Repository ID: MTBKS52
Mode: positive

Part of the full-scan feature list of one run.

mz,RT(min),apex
112.017,5.30,2.3e1
546.049,5.30,1.6e1
631.113,5.30,9.1e0
157.998,5.31,1.5e1
464.135,5.32,3.0e1
127.969,5.32,4.1e0
169.982,5.33,2.1e1
115.964,5.33,1.6e1
114.970,5.33,1.1e1
191.137,5.33,1.0e1
772.236,5.33,4.1e0
284.082,5.34,1.0e1
133.104,5.34,1.6e1
520.243,5.34,1.2e1
111.984,5.37,2.6e1
155.976,5.37,4.1e0
184.988,5.39,1.5e1
156.973,5.40,1.8e1
114.977,5.40,1.2e1
139.023,5.40,4.1e0
115.967,5.41,2.3e1
520.231,5.41,1.8e1
464.124,5.41,4.1e0
157.036,5.41,3.0e0
126.983,5.41,3.0e0
391.276,5.41,3.0e0
739.719,5.42,5.1e0
154.996,5.43,2.2e1
101.010,5.43,3.0e0
171.995,5.44,1.6e1
149.957,5.44,9.6e0
142.961,5.45,8.5e0
741.202,5.45,9.1e0
257.137,5.47,5.1e0
143.970,5.48,8.1e0
655.169,5.49,1.0e1
262.868,5.49,6.1e0
772.215,5.50,6.1e0
110.524,5.50,5.1e0
102.090,5.51,1.1e1
112.990,5.51,4.1e0
110.022,5.52,2.1e1
143.962,5.52,1.3e1
769.222,5.52,7.7e0
332.104,5.52,5.1e0
491.124,5.53,1.4e1
671.185,5.55,1.5e1
802.239,5.56,1.9e1
100.510,5.56,1.6e1
115.966,5.56,1.2e1
835.296,5.56,1.1e1
102.087,5.56,7.1e0
154.986,5.57,1.9e1
110.518,5.58,3.0e0
202.959,5.59,3.0e0
169.979,5.60,1.9e1
130.004,5.60,9.0e0
149.017,5.60,2.0e0
139.991,5.61,1.8e1
613.300,5.62,3.0e0
112.521,5.62,8.1e0
145.933,5.63,1.4e1
236.166,5.63,7.1e0
113.019,5.63,6.8e0
743.193,5.63,5.1e0
101.509,5.63,3.0e0
800.702,5.63,2.0e0
153.009,5.64,4.1e0
884.445,5.64,2.0e0
114.970,5.65,1.4e1
102.030,5.65,5.1e0
110.022,5.67,2.3e1
741.200,5.67,1.1e1
102.088,5.67,8.3e0
111.520,5.68,1.2e1
100.014,5.69,5.1e0
740.221,5.70,9.1e0
241.883,5.70,9.1e0
143.953,5.72,1.1e1
112.017,5.72,3.0e1
159.965,5.72,1.4e1
156.986,5.73,1.4e1
149.026,5.73,5.1e0
519.240,5.73,5.1e0
158.007,5.74,2.1e1
363.782,5.74,2.0e0
112.961,5.75,1.2e1
144.983,5.75,5.3e0
213.152,5.76,3.0e1
717.324,5.76,2.0e0
102.091,5.77,1.1e1
178.998,5.77,3.0e0
142.996,5.77,3.0e0
109.521,5.77,2.0e0
330.069,5.78,1.9e1
102.014,5.78,1.0e1
331.213,5.78,5.1e0
154.994,5.78,2.4e1
111.984,5.78,2.4e1
143.963,5.78,9.1e0
258.896,5.79,8.1e0
468.247,5.81,1.2e1
581.136,5.81,6.1e0
176.974,5.81,3.0e0
282.919,5.83,4.1e0
227.030,5.83,2.3e1
117.965,5.84,1.1e1
210.021,5.85,1.4e1
171.997,5.86,1.6e1
154.971,5.86,1.2e1
112.520,5.86,9.1e0
236.167,5.86,4.1e0
139.035,5.87,1.9e1
201.016,5.87,9.1e0
113.020,5.87,7.1e0
110.019,5.89,2.3e1
236.176,5.89,7.1e0
143.045,5.89,5.1e0
111.988,5.92,2.7e1
115.970,5.92,1.9e1
182.983,5.93,2.5e1
171.996,5.93,1.3e1
154.992,5.94,3.3e1
165.978,5.94,5.7e0
114.972,5.95,1.2e1
111.984,5.96,1.9e1
156.973,5.96,1.0e1
116.973,5.96,4.1e0
169.978,5.97,2.3e1
158.004,5.97,1.9e1
303.888,5.97,1.1e1
117.936,5.98,1.3e1
199.988,5.98,7.4e0
112.960,6.00,1.3e1
143.960,6.01,8.1e0
112.015,6.02,2.6e1
117.956,6.03,1.1e1
775.215,6.04,2.1e1
110.021,6.04,2.0e1
112.517,6.04,8.1e0
165.996,6.05,6.1e0
111.988,6.05,2.5e1
111.521,6.05,1.2e1
113.017,6.07,1.2e1
776.219,6.09,8.1e0
102.093,6.10,1.1e1
115.967,6.11,2.0e1
159.963,6.11,1.2e1
114.975,6.12,9.1e0
111.519,6.12,9.1e0
169.978,6.13,1.8e1
111.985,6.14,1.7e1
143.971,6.14,9.5e0
149.956,6.14,9.2e0
111.524,6.15,8.1e0
182.979,6.16,2.6e1
139.991,6.16,1.7e1
142.962,6.16,6.2e0
158.004,6.17,2.3e1
153.952,6.17,4.7e0
132.963,6.17,3.0e0
102.130,6.17,3.0e0
124.957,6.19,5.1e0
169.981,6.20,1.6e1
159.966,6.21,2.0e1
115.964,6.21,1.8e1
117.966,6.21,5.1e0
174.957,6.21,2.0e0
143.962,6.22,1.1e1
145.934,6.23,1.5e1
115.076,6.24,9.1e0
117.930,6.24,4.1e0
177.060,6.24,3.0e0
110.018,6.25,1.9e1
241.884,6.25,1.5e1
689.206,6.27,2.6e1
145.971,6.27,4.1e0
100.510,6.28,2.5e1
114.971,6.28,1.3e1
112.961,6.28,1.3e1
113.018,6.29,7.1e0
112.521,6.29,6.1e0
159.964,6.30,1.6e1
154.983,6.30,1.6e1
126.978,6.33,4.1e0
179.146,6.33,1.6e1
447.186,6.34,3.0e0
183.979,6.35,7.4e0
479.145,6.36,9.1e0
102.090,6.37,8.1e0
115.967,6.38,1.9e1
114.972,6.38,1.2e1
111.987,6.39,2.5e1
556.168,6.39,1.7e1
158.005,6.39,1.5e1
145.930,6.39,1.4e1
142.959,6.39,7.1e0
112.523,6.39,6.5e0
547.298,6.40,2.8e1
169.981,6.40,2.3e1
